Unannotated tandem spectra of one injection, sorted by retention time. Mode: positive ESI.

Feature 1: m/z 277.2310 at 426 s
(79.0553 17%)
(81.0699 21%)
(93.0707 38%)
(95.0853 25%)
(107.0874 42%)
(109.1038 15%)
(121.1025 59%)
(135.1178 75%)
(149.1327 41%)
(163.1488 15%)
(177.9217 29%)
(195.9312 100%)
(197.9263 45%)
(201.0476 18%)

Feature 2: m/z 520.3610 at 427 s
(86.0973 3%)
(104.1076 55%)
(105.1114 3%)
(184.0737 100%)
(185.0769 6%)
(258.1100 3%)
(337.2775 3%)
(502.3286 26%)
(503.3324 8%)

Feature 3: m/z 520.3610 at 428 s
(104.1076 57%)
(105.1126 3%)
(184.0735 100%)
(185.0734 4%)
(258.1105 2%)
(337.2749 8%)
(502.3281 25%)
(503.3295 6%)

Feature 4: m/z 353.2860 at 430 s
(81.0709 9%)
(95.0863 11%)
(109.1013 10%)
(121.1014 10%)
(123.1177 9%)
(135.1180 11%)
(149.1335 13%)
(163.1492 8%)
(173.1341 10%)
(187.1485 8%)
(243.2113 21%)
(261.2214 100%)
(262.2243 21%)
(335.2577 10%)

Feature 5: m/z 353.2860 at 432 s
(81.0705 8%)
(95.0863 9%)
(109.1016 10%)
(121.1017 9%)
(123.1178 9%)
(135.1177 12%)
(149.1336 11%)
(159.1173 7%)
(163.1490 8%)
(173.1332 9%)
(243.2111 21%)
(261.2220 100%)
(262.2250 20%)
(335.2584 7%)

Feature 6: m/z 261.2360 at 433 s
(79.0542 25%)
(81.0707 25%)
(93.0703 39%)
(95.0859 31%)
(107.0862 37%)
(121.1020 55%)
(133.1006 21%)
(135.1180 63%)
(136.9308 38%)
(147.1174 27%)
(149.1337 66%)
(161.1331 28%)
(163.1481 48%)
(243.2115 100%)

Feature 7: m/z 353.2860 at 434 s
(81.0704 10%)
(95.0863 10%)
(109.1025 11%)
(121.1021 10%)
(123.1177 8%)
(135.1177 12%)
(149.1341 10%)
(163.1485 8%)
(173.1329 10%)
(187.1492 10%)
(243.2115 21%)
(261.2215 100%)
(262.2255 20%)
(335.2576 7%)

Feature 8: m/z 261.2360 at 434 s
(79.0541 8%)
(93.0709 15%)
(107.0834 7%)
(109.1009 7%)
(118.9213 7%)
(121.1031 14%)
(135.1184 19%)
(136.9312 100%)
(140.9265 15%)
(149.1332 21%)
(163.1453 10%)
(219.1760 8%)
(243.2099 21%)
(244.2103 10%)

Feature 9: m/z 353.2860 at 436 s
(81.0711 9%)
(95.0864 10%)
(109.1018 8%)
(123.1175 11%)
(133.1026 7%)
(135.1171 14%)
(147.1182 7%)
(149.1320 12%)
(173.1343 14%)
(243.2096 11%)
(261.2205 100%)
(262.2243 14%)
(315.1989 12%)
(335.2615 10%)

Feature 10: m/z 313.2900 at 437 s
(71.0857 25%)
(81.0707 22%)
(83.0861 10%)
(85.1031 36%)
(95.0871 27%)
(97.1003 10%)
(109.1027 28%)
(136.9314 83%)
(187.1134 23%)
(188.1140 13%)
(216.9023 9%)
(234.9063 100%)
(239.2343 17%)
(257.2489 33%)

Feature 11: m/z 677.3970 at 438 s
(101.0375 36%)
(247.2084 34%)
(265.2531 55%)
(285.1122 43%)
(343.1318 100%)
(344.8043 52%)
(382.8546 36%)
(456.7521 53%)
(502.2405 52%)
(539.1417 67%)
(578.6396 39%)
(580.1378 37%)
(584.2136 44%)
(603.7273 37%)

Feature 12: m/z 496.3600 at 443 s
(104.1075 63%)
(105.1106 3%)
(184.0740 100%)
(185.0770 6%)
(258.1103 3%)
(313.2741 4%)
(478.3294 26%)
(479.3317 8%)

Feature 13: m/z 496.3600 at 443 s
(104.1079 62%)
(105.1112 4%)
(184.0744 100%)
(185.0777 6%)
(258.1104 3%)
(313.2751 3%)
(478.3287 27%)
(479.3323 8%)

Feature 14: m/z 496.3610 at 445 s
(104.1079 62%)
(105.1107 4%)
(184.0741 100%)
(185.0772 5%)
(258.1112 3%)
(313.2742 3%)
(478.3300 25%)
(479.3313 7%)

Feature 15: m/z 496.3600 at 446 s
(86.0963 3%)
(104.1076 69%)
(105.1101 4%)
(184.0745 100%)
(185.0775 5%)
(258.1028 3%)
(313.2747 3%)
(478.3302 28%)
(479.3299 9%)
(480.3311 2%)

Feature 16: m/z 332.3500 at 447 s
(91.0546 37%)
(234.8687 21%)
(240.2684 100%)
(241.2719 16%)
(249.8800 10%)
(250.8839 7%)
(252.8802 58%)

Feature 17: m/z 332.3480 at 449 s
(91.0543 49%)
(234.8693 11%)
(240.2687 100%)
(241.2732 20%)
(252.8799 54%)

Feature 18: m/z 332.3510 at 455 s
(91.0557 38%)
(234.8731 23%)
(240.2679 73%)
(241.2744 4%)
(245.8796 4%)
(249.8810 4%)
(252.8817 100%)
(253.8791 5%)

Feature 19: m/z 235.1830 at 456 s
(57.0698 6%)
(136.9335 5%)
(138.0708 5%)
(152.9011 5%)
(154.9035 18%)
(156.8991 7%)
(177.9209 16%)
(179.1073 100%)
(179.9146 6%)
(180.1097 8%)
(195.0862 10%)
(195.0970 4%)
(195.9307 52%)
(197.9274 18%)

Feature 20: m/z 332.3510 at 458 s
(89.0615 15%)
(91.0559 31%)
(133.0835 7%)
(195.1211 5%)
(207.0946 6%)
(234.8703 25%)
(240.2693 71%)
(241.2616 5%)
(241.2741 8%)
(249.8725 6%)
(249.8875 7%)
(250.8794 9%)
(252.8819 100%)
(253.8774 9%)

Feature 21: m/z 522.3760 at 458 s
(86.0963 2%)
(104.1076 66%)
(105.1111 4%)
(184.0740 100%)
(185.0757 5%)
(258.1125 3%)
(339.2893 3%)
(504.3446 31%)
(505.3483 8%)
(506.3472 2%)

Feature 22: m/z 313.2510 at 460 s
(57.0366 6%)
(69.0708 7%)
(71.0848 8%)
(83.0860 7%)
(85.1020 7%)
(95.0889 9%)
(97.1027 6%)
(136.9319 81%)
(187.1133 7%)
(216.8994 27%)
(221.2224 9%)
(234.9082 100%)
(268.2677 6%)
(275.8891 6%)

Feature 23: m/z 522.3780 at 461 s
(86.0957 3%)
(104.1078 63%)
(105.1104 4%)
(184.0736 100%)
(185.0775 7%)
(258.1111 4%)
(339.2885 2%)
(504.3453 33%)
(505.3510 7%)

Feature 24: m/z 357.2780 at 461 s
(88.0232 78%)
(95.0833 100%)
(131.8759 61%)
(138.1388 66%)
(164.9295 81%)
(218.9352 93%)
(247.2455 98%)
(264.2412 61%)
(296.2904 91%)
(317.1949 82%)
(317.2202 87%)
(318.2101 83%)
(318.8440 69%)
(341.0179 90%)

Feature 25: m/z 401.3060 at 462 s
(81.0725 12%)
(84.0975 10%)
(89.0642 9%)
(129.0540 7%)
(152.1123 7%)
(199.1325 8%)
(231.1678 8%)
(283.2586 100%)
(284.2621 10%)
(302.9226 9%)
(311.2905 14%)
(332.3401 9%)
(359.1504 8%)
(360.1473 8%)

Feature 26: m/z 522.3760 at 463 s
(104.1073 67%)
(105.1109 5%)
(184.0734 100%)
(185.0787 6%)
(258.1094 7%)
(341.2988 2%)
(504.3476 20%)
(505.3347 3%)
(505.3623 4%)

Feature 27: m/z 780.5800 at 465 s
(184.0736 100%)
(185.0768 8%)

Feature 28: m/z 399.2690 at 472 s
(57.0698 4%)
(83.0861 12%)
(98.9845 5%)
(101.0965 23%)
(125.0001 3%)
(143.0103 11%)
(199.0734 100%)
(200.0774 7%)
(243.1011 4%)
(283.2606 3%)
(299.1617 58%)
(300.1648 8%)
(357.1474 5%)
(358.1522 3%)

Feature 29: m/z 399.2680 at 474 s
(57.0705 7%)
(83.0872 17%)
(98.9851 8%)
(101.0963 25%)
(129.0562 7%)
(143.0090 11%)
(199.0744 100%)
(200.0764 9%)
(283.2619 5%)
(299.1619 48%)
(300.1679 8%)
(357.1468 25%)
(358.1494 10%)
(359.1436 5%)

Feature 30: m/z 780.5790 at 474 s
(184.0742 100%)
(185.0773 5%)

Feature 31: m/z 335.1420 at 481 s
(81.0715 3%)
(95.0830 5%)
(109.1033 4%)
(121.1053 4%)
(123.1155 4%)
(191.1162 3%)
(234.8703 18%)
(236.8628 8%)
(252.8798 100%)
(254.8767 34%)
(255.8780 5%)
(256.2683 6%)
(263.2273 4%)
(307.8759 6%)

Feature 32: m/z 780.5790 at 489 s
(184.0739 100%)
(185.0773 6%)

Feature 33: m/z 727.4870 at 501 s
(184.0721 100%)

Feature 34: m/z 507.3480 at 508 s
(176.9914 20%)
(195.0031 74%)
(313.2739 49%)
(314.2781 13%)
(367.3213 25%)
(371.1628 100%)
(372.1663 20%)
(415.2195 31%)
(424.1447 65%)
(425.1458 30%)
(426.1416 77%)
(427.1396 17%)
(489.2588 16%)
(489.3553 15%)

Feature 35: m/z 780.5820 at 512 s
(184.0740 100%)
(185.0773 6%)

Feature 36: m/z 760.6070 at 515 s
(184.0741 100%)
(185.0767 5%)
(371.1664 4%)
(589.4836 13%)
(590.4878 6%)
(591.4939 5%)

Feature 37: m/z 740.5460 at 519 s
(599.5024 100%)
(600.5059 47%)
(601.5109 11%)

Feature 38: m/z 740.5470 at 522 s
(599.5027 100%)
(600.5063 42%)
(601.5090 10%)

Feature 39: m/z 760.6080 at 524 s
(184.0739 100%)
(185.0763 9%)
(371.1626 3%)
(589.4820 14%)
(590.4838 5%)
(591.4938 8%)

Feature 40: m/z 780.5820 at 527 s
(184.0744 100%)
(185.0775 6%)

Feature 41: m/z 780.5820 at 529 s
(184.0742 100%)
(185.0772 6%)

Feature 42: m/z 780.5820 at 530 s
(184.0741 100%)
(185.0768 6%)

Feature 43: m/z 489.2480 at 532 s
(81.0333 2%)
(105.0704 100%)
(106.0738 8%)
(119.0507 15%)
(229.0846 3%)
(339.2879 12%)
(383.1497 2%)
(475.2848 3%)

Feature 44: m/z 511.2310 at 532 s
(155.0107 7%)
(265.2516 3%)
(339.2887 100%)
(340.2837 10%)
(340.2995 12%)
(341.2949 3%)
(371.1640 5%)
(372.1676 2%)
(475.2816 9%)
(476.2865 3%)

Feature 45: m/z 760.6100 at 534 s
(184.0741 100%)
(185.0780 5%)
(589.4842 11%)
(590.4836 5%)
(591.4981 6%)

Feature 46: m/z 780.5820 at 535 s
(184.0745 100%)
(184.1133 2%)
(185.0769 6%)

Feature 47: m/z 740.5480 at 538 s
(184.0746 2%)
(483.3658 2%)
(599.5031 100%)
(600.5079 42%)
(601.5115 11%)

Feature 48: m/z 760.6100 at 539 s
(184.0741 100%)
(185.0765 6%)
(589.4793 12%)
(590.4821 3%)
(591.4933 5%)
(592.4976 2%)

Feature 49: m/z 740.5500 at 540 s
(184.0729 3%)
(599.5030 100%)
(600.5064 44%)
(601.5106 11%)
(602.5152 3%)

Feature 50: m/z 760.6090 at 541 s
(184.0741 100%)
(185.0781 6%)
(589.4846 14%)
(590.4856 4%)
(591.4958 7%)

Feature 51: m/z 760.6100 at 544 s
(184.0743 100%)
(185.0770 6%)
(589.4818 11%)
(590.4849 5%)
(591.4992 6%)

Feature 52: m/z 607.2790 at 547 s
(221.0796 9%)
(221.0933 6%)
(266.9976 5%)
(281.0497 17%)
(355.0703 100%)
(356.0679 23%)
(371.1634 11%)
(400.9821 3%)
(415.0342 5%)
(489.0502 4%)
(547.2311 8%)
(548.2275 5%)
(577.1188 4%)
(579.2604 5%)

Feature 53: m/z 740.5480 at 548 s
(184.0752 3%)
(599.5032 100%)
(600.5071 44%)
(601.5116 12%)

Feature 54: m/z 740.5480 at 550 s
(184.0736 3%)
(599.5027 100%)
(600.5060 43%)
(601.5095 10%)

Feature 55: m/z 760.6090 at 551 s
(184.0735 100%)
(185.0761 7%)
(589.4830 12%)
(590.4865 5%)
(591.4957 6%)

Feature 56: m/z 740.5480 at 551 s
(184.0735 4%)
(599.5032 100%)
(600.5065 44%)
(601.5118 10%)

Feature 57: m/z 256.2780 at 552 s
(74.0569 12%)
(88.0766 100%)
(102.0919 52%)
(136.9332 29%)

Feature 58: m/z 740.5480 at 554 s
(184.0740 3%)
(599.5033 100%)
(600.5067 44%)
(601.5081 10%)
(602.5157 2%)

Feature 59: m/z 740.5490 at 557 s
(184.0730 4%)
(599.5035 100%)
(600.5079 44%)
(601.5103 11%)

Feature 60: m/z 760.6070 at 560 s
(184.0741 100%)
(185.0763 7%)
(589.4806 14%)
(590.4841 5%)
(591.4952 7%)

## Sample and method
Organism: Camellia sinensis
Material: green tea
Study: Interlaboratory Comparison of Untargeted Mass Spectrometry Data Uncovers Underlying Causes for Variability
